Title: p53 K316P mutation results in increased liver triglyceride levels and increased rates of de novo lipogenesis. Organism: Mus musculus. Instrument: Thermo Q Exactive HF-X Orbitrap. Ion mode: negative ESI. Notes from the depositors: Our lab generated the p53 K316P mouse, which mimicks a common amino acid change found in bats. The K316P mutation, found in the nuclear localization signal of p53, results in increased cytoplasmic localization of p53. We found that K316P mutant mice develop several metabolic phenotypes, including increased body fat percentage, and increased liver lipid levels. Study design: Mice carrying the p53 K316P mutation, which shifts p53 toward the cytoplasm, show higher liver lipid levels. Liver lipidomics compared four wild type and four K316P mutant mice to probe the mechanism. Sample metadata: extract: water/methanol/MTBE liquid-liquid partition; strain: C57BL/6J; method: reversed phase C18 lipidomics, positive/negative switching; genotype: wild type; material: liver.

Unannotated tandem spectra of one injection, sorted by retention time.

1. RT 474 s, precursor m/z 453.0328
143.011   19 / 213.014   45 / 412.999   8 / 453.034   100

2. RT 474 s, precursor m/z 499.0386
59.524   17 / 60.738   26 / 81.315   18 / 104.920   21 / 107.665   18 / 128.325   16 / 213.013   20 / 216.683   68 / 453.032   100

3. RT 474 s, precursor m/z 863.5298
60.987   38 / 60.991   66 / 61.062   32 / 77.995   25 / 91.947   27 / 96.853   28 / 141.157   28 / 213.014   100 / 273.147   30 / 738.890   35

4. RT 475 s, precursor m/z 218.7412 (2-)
60.993   46 / 78.694   21 / 81.505   21 / 81.927   21 / 100.493   19 / 136.773   20 / 146.935   19 / 154.991   32 / 170.987   45 / 172.407   21 / 178.992   78 / 190.991   37 / 198.981   90 / 199.000   100

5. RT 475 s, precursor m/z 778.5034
60.992   100 / 70.994   43 / 133.145   40 / 137.114   40 / 163.965   46 / 181.945   44 / 217.843   45 / 263.719   47 / 302.193   98

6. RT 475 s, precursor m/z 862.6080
60.990   100 / 74.910   36 / 156.205   39 / 211.903   39 / 213.014   76 / 486.005   37 / 621.568   38

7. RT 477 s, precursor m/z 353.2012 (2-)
53.262   3 / 60.993   5 / 85.580   3 / 88.877   3 / 96.959   29 / 100.688   3 / 114.098   3 / 142.015   3 / 216.990   5 / 229.396   3 / 248.994   4 / 312.994   5 / 332.985   4 / 353.201   100

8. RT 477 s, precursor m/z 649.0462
60.990   47 / 71.071   18 / 111.969   20 / 411.021   21 / 435.025   37 / 649.044   100

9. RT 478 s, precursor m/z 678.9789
52.974   10 / 60.993   27 / 166.992   100 / 242.250   11 / 314.985   19 / 678.981   20

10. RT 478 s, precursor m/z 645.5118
59.013   100 / 60.990   58 / 130.863   24 / 192.785   25 / 232.095   29

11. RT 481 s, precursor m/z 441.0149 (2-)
60.818   10 / 65.284   5 / 76.286   5 / 89.291   6 / 96.959   9 / 120.434   7 / 134.953   7 / 141.338   5 / 165.401   5 / 215.652   9 / 215.671   39 / 240.956   6 / 302.232   7 / 302.934   7 / 325.726   5 / 441.017   100

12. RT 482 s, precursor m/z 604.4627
60.993   27 / 60.996   12 / 102.141   11 / 350.238   68 / 392.249   16 / 438.115   10 / 459.876   11 / 477.439   14 / 508.385   13 / 604.461   100
